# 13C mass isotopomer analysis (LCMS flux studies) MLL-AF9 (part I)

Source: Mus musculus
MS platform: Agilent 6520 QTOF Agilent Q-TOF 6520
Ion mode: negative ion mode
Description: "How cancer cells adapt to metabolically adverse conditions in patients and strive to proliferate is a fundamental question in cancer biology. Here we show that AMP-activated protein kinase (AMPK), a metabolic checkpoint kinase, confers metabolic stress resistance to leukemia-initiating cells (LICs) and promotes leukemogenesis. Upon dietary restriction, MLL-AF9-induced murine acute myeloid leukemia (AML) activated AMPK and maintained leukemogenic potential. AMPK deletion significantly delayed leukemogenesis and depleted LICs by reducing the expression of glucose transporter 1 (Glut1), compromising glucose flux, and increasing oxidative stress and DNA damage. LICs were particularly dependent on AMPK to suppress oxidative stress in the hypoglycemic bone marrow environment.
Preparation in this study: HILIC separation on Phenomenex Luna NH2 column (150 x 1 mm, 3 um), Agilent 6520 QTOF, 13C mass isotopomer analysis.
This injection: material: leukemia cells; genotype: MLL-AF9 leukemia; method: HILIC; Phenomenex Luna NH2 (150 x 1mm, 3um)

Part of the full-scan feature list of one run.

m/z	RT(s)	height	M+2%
824.478	357	3.1e3	-
689.571	357	1.8e3	-
718.527	357	1.6e3	-
824.565	357	1.6e3	-
743.549	358	5.7e3	-
217.027	359	1.5e3	-
751.556	360	1.7e3	-
717.519	361	4.0e3	-
821.533	362	2.7e3	-
847.543	362	1.8e3	-
733.553	362	1.7e3	-
826.480	363	2.8e3	-
744.564	364	5.3e3	71
841.571	364	2.9e3	-
172.096	364	1.4e3	-
467.167	364	1.2e3	-
824.483	365	3.1e3	-
660.559	365	2.1e3	-
772.535	365	1.8e3	-
703.541	365	1.2e3	-
208.065	366	5.7e3	-
558.465	366	4.0e3	-
327.028	366	1.9e3	-
701.512	366	1.3e3	-
395.093	368	1.7e3	-
688.612	368	1.6e3	-
752.571	368	1.3e3	-
748.572	369	2.6e3	-
981.020	370	1.9e3	-
515.278	370	1.4e3	-
826.495	373	2.7e3	-
707.527	373	1.4e3	-
211.078	373	1.2e3	-
825.488	374	1.7e3	-
642.592	375	1.7e3	-
826.476	378	2.5e3	-
751.569	380	1.3e3	-
847.647	380	1.2e3	-
678.550	380	1.2e3	-
467.165	381	1.2e3	-
242.176	382	3.2e3	-
131.054	383	2.4e3	-
345.102	383	2.0e3	-
687.603	383	1.9e3	-
853.499	383	1.3e3	-
801.559	385	1.7e3	-
847.612	385	1.5e3	-
422.792	385	1.4e3	-
826.507	386	1.9e3	-
261.056	386	1.5e3	-
866.585	387	1.9e3	-
673.489	388	1.5e3	-
128.035	389	2.4e3	-
286.100	390	1.6e3	-
522.113	390	1.4e3	-
304.055	390	1.2e3	-
826.526	392	1.7e3	-
851.501	393	1.7e3	-
359.116	394	3.1e3	-
323.072	395	1.5e3	-
146.081	395	1.5e3	-
270.082	396	2.4e3	-
601.232	396	1.3e3	-
303.050	397	3.1e3	-
131.052	397	2.0e3	-
271.151	397	1.3e3	-
853.495	397	1.3e3	-
269.079	398	3.5e3	-
850.497	398	3.3e3	-
525.143	398	1.7e3	-
517.151	398	1.2e3	-
480.174	399	1.3e3	-
600.233	400	2.6e3	-
479.173	400	2.5e3	-
762.524	400	1.9e3	-
286.096	400	1.3e3	-
801.552	400	1.2e3	-
827.538	400	1.2e3	-
223.027	400	1.2e3	-
407.156	401	2.5e3	-
660.558	401	1.7e3	-
390.827	401	1.6e3	-
392.823	401	1.2e3	-
796.539	402	4.4e3	-
135.031	402	2.8e3	-
852.499	402	2.7e3	-
345.103	402	2.1e3	-
871.570	402	1.4e3	-
692.649	403	1.3e3	-
424.790	403	1.3e3	-
599.231	404	5.2e3	-
172.097	404	3.1e3	-
426.788	404	1.2e3	-
466.171	405	3.0e3	-
305.051	405	1.7e3	-
763.561	405	1.4e3	-
235.180	406	2.7e3	-
388.828	406	1.7e3	-
391.290	406	1.6e3	-
249.028	407	3.4e3	-
